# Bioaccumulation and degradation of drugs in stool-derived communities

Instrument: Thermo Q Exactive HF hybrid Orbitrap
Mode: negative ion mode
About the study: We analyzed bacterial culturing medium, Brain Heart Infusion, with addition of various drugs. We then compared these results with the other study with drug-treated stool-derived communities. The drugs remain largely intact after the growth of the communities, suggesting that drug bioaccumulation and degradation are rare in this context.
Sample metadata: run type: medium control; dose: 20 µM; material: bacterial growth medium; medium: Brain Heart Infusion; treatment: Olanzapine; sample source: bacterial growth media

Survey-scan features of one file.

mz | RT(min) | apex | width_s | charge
207.008 | 0.42 | 3.1e5 | 2 | -
266.964 | 0.42 | 3.1e5 | 2 | -
485.101 | 0.42 | 3.0e5 | 2 | -
219.008 | 0.42 | 2.9e5 | 2 | -
282.959 | 0.42 | 2.8e5 | 3 | -
132.029 | 0.42 | 2.6e5 | 12 | -
157.871 | 0.42 | 2.5e5 | 2 | -
265.031 | 0.42 | 2.5e5 | 2 | -
309.044 | 0.42 | 2.4e5 | 2 | -
179.001 | 0.42 | 2.4e5 | 2 | -
141.016 | 0.42 | 2.4e5 | 2 | -
331.023 | 0.42 | 2.3e5 | 2 | -
299.016 | 0.42 | 2.2e5 | 2 | -
96.959 | 0.42 | 2.1e5 | 11 | -
281.025 | 0.42 | 2.1e5 | 3 | -
319.231 | 0.42 | 2.0e5 | 2 | -
175.002 | 0.42 | 2.0e5 | 3 | -
165.066 | 0.42 | 1.9e5 | 3 | -
445.032 | 0.42 | 1.9e5 | 2 | -
204.993 | 0.42 | 1.9e5 | 2 | -
171.007 | 0.42 | 1.8e5 | 3 | -
269.006 | 0.42 | 1.8e5 | 3 | -
173.022 | 0.42 | 1.8e5 | 3 | -
363.029 | 0.42 | 1.8e5 | 2 | -
259.192 | 0.42 | 1.8e5 | 2 | -
351.028 | 0.42 | 1.8e5 | 2 | -
249.018 | 0.42 | 1.7e5 | 8 | -
349.013 | 0.42 | 1.7e5 | 2 | -
236.999 | 0.42 | 1.7e5 | 3 | -
248.960 | 0.42 | 1.7e5 | 2 | -
145.007 | 0.42 | 1.6e5 | 2 | -
221.024 | 0.42 | 1.6e5 | 2 | -
286.996 | 0.42 | 1.6e5 | 2 | -
319.002 | 0.42 | 1.6e5 | 4 | -
257.006 | 0.42 | 1.6e5 | 3 | -
340.167 | 0.42 | 1.6e5 | 2 | -
253.030 | 0.42 | 1.6e5 | 3 | -
235.003 | 0.42 | 1.5e5 | 2 | -
267.010 | 0.42 | 1.5e5 | 3 | -
317.006 | 0.42 | 1.5e5 | 4 | -
135.006 | 0.42 | 1.5e5 | 2 | -
152.996 | 0.42 | 1.4e5 | 3 | -
283.076 | 0.42 | 1.4e5 | 2 | -
305.006 | 0.42 | 1.4e5 | 3 | -
313.032 | 0.42 | 1.3e5 | 3 | -
119.024 | 0.42 | 1.3e5 | 3 | -
285.000 | 0.42 | 1.3e5 | 2 | -
183.848 | 0.43 | 1.0e6 | 1 | -
135.970 | 0.43 | 6.4e5 | 7 | -
185.845 | 0.43 | 4.9e5 | 1 | -
102.948 | 0.43 | 4.5e5 | 10 | -
299.919 | 0.43 | 4.3e5 | 2 | -
210.867 | 0.43 | 3.1e5 | 1 | -
165.019 | 0.43 | 3.1e5 | 3 | -
336.859 | 0.43 | 2.3e5 | 3 | -
212.002 | 0.43 | 2.2e5 | 2 | -
252.948 | 0.43 | 2.0e5 | 3 | -
382.199 | 0.43 | 2.0e5 | 2 | -
247.120 | 0.43 | 1.6e5 | 3 | -
263.083 | 0.43 | 1.6e5 | 3 | -
263.035 | 0.43 | 1.4e5 | 3 | -
362.876 | 0.44 | 2.8e5 | 6 | -
167.046 | 0.44 | 2.1e5 | 3 | -
181.098 | 0.44 | 1.3e6 | 6 | -
94.994 | 0.44 | 1.2e6 | 6 | -
128.948 | 0.44 | 9.4e5 | 2 | -
213.070 | 0.44 | 7.8e5 | 5 | -
175.061 | 0.44 | 6.5e5 | 3 | -
130.943 | 0.44 | 6.5e5 | 3 | -
257.819 | 0.44 | 4.1e5 | 3 | -
173.926 | 0.44 | 4.1e5 | 3 | -
151.051 | 0.44 | 2.7e5 | 4 | -
99.925 | 0.44 | 1.9e5 | 4 | -
139.006 | 0.44 | 1.8e5 | 3 | -
243.023 | 0.44 | 1.6e5 | 5 | -
197.808 | 0.44 | 1.6e5 | 2 | -
129.038 | 0.44 | 1.5e5 | 18 | -
259.816 | 0.44 | 1.5e5 | 3 | -
119.975 | 0.44 | 1.5e5 | 3 | -
80.964 | 0.44 | 1.4e5 | 2 | -
160.841 | 0.45 | 1.5e6 | 4 | -
187.861 | 0.45 | 7.4e5 | 3 | -
242.013 | 0.45 | 6.0e5 | 4 | -
189.858 | 0.45 | 4.9e5 | 3 | -
255.822 | 0.45 | 4.2e5 | 3 | -
129.019 | 0.45 | 3.2e5 | 3 | -
180.899 | 0.45 | 2.9e5 | 3 | -
229.937 | 0.45 | 2.3e5 | 9 | -
248.922 | 0.45 | 1.8e5 | 3 | -
277.062 | 0.45 | 1.5e5 | 2 | -
162.838 | 0.46 | 1.3e6 | 4 | -
166.087 | 0.46 | 3.6e5 | 2 | -
146.965 | 0.46 | 3.2e5 | 3 | -
204.028 | 0.46 | 2.1e5 | 3 | -
170.870 | 0.46 | 1.5e5 | 3 | -
261.078 | 0.46 | 1.5e5 | 2 | -
377.086 | 0.46 | 1.5e5 | 5 | -
136.909 | 0.46 | 1.5e5 | 4 | -
231.089 | 0.47 | 1.5e6 | 3 | 1
116.928 | 0.47 | 1.4e6 | 6 | -
187.941 | 0.47 | 7.8e5 | 13 | -
222.113 | 0.47 | 5.8e5 | 2 | -
164.836 | 0.47 | 4.6e5 | 3 | -
215.032 | 0.47 | 4.5e5 | 4 | -
421.187 | 0.47 | 4.4e5 | 2 | 1
198.150 | 0.47 | 3.8e5 | 2 | -
115.003 | 0.47 | 2.9e5 | 3 | -
225.061 | 0.47 | 2.5e5 | 5 | -
167.931 | 0.47 | 2.4e5 | 3 | -
240.911 | 0.47 | 2.2e5 | 3 | -
102.956 | 0.47 | 1.6e5 | 3 | -
117.928 | 0.47 | 1.6e5 | 5 | -
210.113 | 0.47 | 1.6e5 | 7 | -
221.903 | 0.47 | 1.5e5 | 5 | -
119.946 | 0.47 | 1.5e5 | 2 | -
214.087 | 0.47 | 1.3e6 | 2 | 1
208.098 | 0.47 | 1.2e6 | 2 | -
116.071 | 0.47 | 1.2e6 | 3 | 1
184.134 | 0.47 | 9.1e5 | 2 | -
256.192 | 0.47 | 3.4e5 | 2 | -
198.059 | 0.47 | 3.3e5 | 2 | -
140.985 | 0.47 | 3.0e5 | 4 | -
152.071 | 0.47 | 2.4e5 | 3 | -
291.105 | 0.47 | 2.3e5 | 4 | -
128.959 | 0.47 | 2.2e5 | 6 | -
318.124 | 0.47 | 2.1e5 | 2 | -
217.030 | 0.47 | 1.6e5 | 4 | -
134.864 | 0.47 | 1.6e5 | 7 | -
172.080 | 0.48 | 1.1e6 | 2 | -
313.177 | 0.48 | 1.0e6 | 2 | 1
173.081 | 0.48 | 1.0e6 | 2 | -
276.124 | 0.48 | 9.0e5 | 2 | -
189.040 | 0.48 | 5.7e5 | 4 | -
112.040 | 0.48 | 4.1e5 | 2 | -
194.082 | 0.48 | 4.0e5 | 3 | -
194.045 | 0.48 | 2.6e5 | 6 | -
274.109 | 0.48 | 2.1e5 | 2 | -
284.114 | 0.48 | 1.7e5 | 2 | -
138.055 | 0.49 | 1.1e6 | 3 | -
226.108 | 0.49 | 9.7e5 | 3 | 1
228.160 | 0.49 | 9.2e5 | 2 | -
260.096 | 0.49 | 6.4e5 | 2 | -
262.109 | 0.49 | 4.1e5 | 2 | -
214.072 | 0.49 | 4.0e5 | 7 | -
170.118 | 0.49 | 3.6e5 | 2 | -
158.064 | 0.49 | 3.1e5 | 2 | -
380.157 | 0.49 | 3.0e5 | 2 | -
256.098 | 0.49 | 2.8e5 | 3 | -
325.966 | 0.49 | 2.4e5 | 2 | -
285.071 | 0.49 | 2.4e5 | 2 | -
171.066 | 0.49 | 2.0e5 | 3 | -
369.167 | 0.49 | 1.7e5 | 2 | -
266.140 | 0.49 | 1.6e5 | 2 | -
251.140 | 0.49 | 1.5e5 | 2 | -
327.963 | 0.49 | 1.4e5 | 2 | -
352.224 | 0.49 | 1.4e5 | 3 | -
214.145 | 0.49 | 1.2e6 | 2 | -
268.080 | 0.49 | 9.8e5 | 3 | 1
401.193 | 0.49 | 8.0e5 | 3 | 1
341.021 | 0.49 | 6.5e5 | 3 | 1
115.039 | 0.49 | 5.8e5 | 3 | -
283.076 | 0.49 | 4.5e5 | 2 | -
128.107 | 0.49 | 3.8e5 | 3 | -
130.032 | 0.49 | 3.7e5 | 3 | -
182.118 | 0.49 | 3.6e5 | 3 | -
300.018 | 0.49 | 3.3e5 | 3 | -
206.064 | 0.49 | 2.8e5 | 2 | -
168.102 | 0.49 | 2.7e5 | 6 | -
154.050 | 0.49 | 2.6e5 | 5 | -
332.136 | 0.49 | 2.6e5 | 3 | -
423.176 | 0.49 | 2.4e5 | 3 | -
258.051 | 0.49 | 2.4e5 | 3 | -
169.050 | 0.49 | 2.3e5 | 4 | -
500.262 | 0.49 | 2.2e5 | 2 | -
157.086 | 0.49 | 2.1e5 | 2 | -
325.176 | 0.49 | 2.1e5 | 2 | -
137.035 | 0.49 | 2.0e5 | 11 | -
456.229 | 0.49 | 1.9e5 | 2 | -
233.043 | 0.49 | 1.8e5 | 2 | -
306.036 | 0.49 | 1.5e5 | 2 | -
335.138 | 0.49 | 1.5e5 | 2 | -
183.066 | 0.49 | 1.4e5 | 4 | -
190.087 | 0.50 | 7.6e5 | 6 | -
212.093 | 0.50 | 5.9e5 | 5 | -
353.101 | 0.50 | 2.6e5 | 2 | -
242.082 | 0.50 | 2.3e5 | 3 | -
336.068 | 0.50 | 1.5e5 | 2 | -
295.015 | 0.50 | 1.5e5 | 2 | -
413.154 | 0.50 | 1.3e5 | 3 | -
239.140 | 0.51 | 1.3e6 | 3 | 1
401.230 | 0.51 | 8.4e5 | 2 | -
262.145 | 0.51 | 7.6e5 | 3 | -
145.086 | 0.51 | 5.6e5 | 3 | -
178.050 | 0.51 | 3.4e5 | 5 | -
248.093 | 0.51 | 3.1e5 | 3 | -
387.178 | 0.51 | 2.7e5 | 3 | -
248.129 | 0.51 | 2.7e5 | 3 | -
239.997 | 0.51 | 2.6e5 | 2 | -
435.214 | 0.51 | 2.5e5 | 2 | -
268.117 | 0.51 | 2.2e5 | 3 | -
